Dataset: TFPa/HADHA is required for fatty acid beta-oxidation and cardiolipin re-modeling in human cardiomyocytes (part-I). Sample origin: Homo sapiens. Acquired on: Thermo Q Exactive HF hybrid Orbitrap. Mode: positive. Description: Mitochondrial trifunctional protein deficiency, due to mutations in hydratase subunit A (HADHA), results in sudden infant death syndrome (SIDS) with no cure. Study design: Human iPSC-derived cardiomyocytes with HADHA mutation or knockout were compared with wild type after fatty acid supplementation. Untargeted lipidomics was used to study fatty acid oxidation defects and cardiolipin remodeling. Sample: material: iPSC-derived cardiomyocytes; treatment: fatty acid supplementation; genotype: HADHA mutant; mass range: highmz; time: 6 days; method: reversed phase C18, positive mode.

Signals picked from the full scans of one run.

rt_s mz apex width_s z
318 1624.1405 3.0e5 4 -
318 1857.3562 3.0e5 2 2
318 1882.3564 2.4e5 2 1
318 1865.3427 2.2e5 3 2
319 1542.0944 3.4e5 2 1
319 1647.2087 1.9e5 6 -
319 1889.8522 1.7e5 3 -
319 1514.5723 1.5e5 4 -
319 1861.8691 1.3e5 2 -
319 1623.1308 9.4e4 4 -
319 1871.3686 2.8e5 2 1
319 1869.8590 1.4e5 3 -
320 1503.5797 2.8e5 5 -
320 1878.3558 2.1e5 3 2
320 1582.1035 1.5e5 3 1
320 1886.8594 2.8e5 3 1
320 1891.8675 2.6e5 3 -
321 1896.3862 3.5e5 1 2
321 1424.0430 2.7e5 4 1
321 1534.6132 2.5e5 2 -
322 1890.4060 3.5e5 2 -
322 1559.1205 2.8e5 2 -
322 1905.3882 1.7e5 3 -
322 1651.1653 2.3e5 4 -
323 1436.0863 3.3e5 5 -
323 1905.9150 2.6e5 2 2
323 1597.3191 1.8e5 2 -
324 1505.9663 3.6e5 3 -
324 1913.9517 2.4e5 3 1
324 1449.0798 1.9e5 4 -
325 1548.6239 3.5e5 4 -
326 1935.9267 3.2e5 6 1
326 1954.9210 3.1e5 5 2
327 1651.1689 2.9e5 4 1
327 1951.9164 2.8e5 6 -
327 1936.4163 1.6e5 5 2
328 1492.0799 3.2e5 3 -
328 1966.9306 2.7e5 4 -
328 1948.9225 2.4e5 4 2
328 1975.4194 2.3e5 4 -
328 1963.9438 2.3e5 3 -
328 1572.6434 2.0e5 3 -
328 1568.6382 1.8e5 4 -
328 1963.4161 3.5e5 3 -
328 1594.6636 3.4e5 3 -
328 1951.4194 2.6e5 2 1
328 1960.4144 2.5e5 6 1
328 1980.9253 2.5e5 3 2
328 1596.6570 2.3e5 2 -
328 1979.4545 2.2e5 2 2
329 1983.4304 2.8e5 3 -
329 1950.4397 2.2e5 4 -
329 1972.4128 2.0e5 2 2
329 1978.9192 1.6e5 4 -
329 1509.1643 3.4e5 4 -
329 1962.9308 3.1e5 6 -
329 1959.9359 3.0e5 3 -
329 1574.6466 3.0e5 5 -
329 1611.2131 3.0e5 2 -
329 1585.6595 2.9e5 5 -
329 1976.9323 2.8e5 3 -
329 1978.4229 2.6e5 5 -
329 1599.6507 2.5e5 5 -
329 1581.6556 2.3e5 2 -
329 1577.6339 2.2e5 5 -
329 1983.9265 2.0e5 3 -
329 1993.4380 2.0e5 3 -
329 1483.0711 1.9e5 5 -
329 1947.9003 1.9e5 5 -
329 1615.1622 1.9e5 3 -
329 1610.2110 1.8e5 3 -
329 1954.4056 1.8e5 3 -
329 1452.0865 1.8e5 6 -
329 1992.9402 1.7e5 3 -
329 1672.2199 1.4e5 3 -
329 1593.6380 7.9e4 4 -
330 1587.6348 1.7e5 5 1
330 1545.1044 2.8e5 2 -
330 1967.4291 1.5e5 5 -
330 1592.6120 1.1e5 3 -
330 1508.1626 2.8e5 4 -
330 1977.3982 1.2e5 4 -
330 1986.3949 1.0e5 3 -
330 1934.9121 1.0e5 4 2
330 1980.4053 9.6e4 3 -
331 1961.9112 2.5e5 4 -
331 1320.0795 1.3e5 2 1
331 1984.8963 1.1e5 3 -
331 1943.4078 1.1e5 3 -
331 1941.9028 1.1e5 4 -
331 1579.6268 9.9e4 2 -
331 1995.9052 8.0e4 3 -
331 1576.6257 1.9e5 6 -
331 1948.4251 1.9e5 9 -
331 1963.9058 1.9e5 2 -
331 1948.9065 1.8e5 3 -
331 1956.4101 1.8e5 3 -
331 1620.0925 1.7e5 3 1
331 1563.6243 1.7e5 4 -
331 1589.6224 1.7e5 5 1
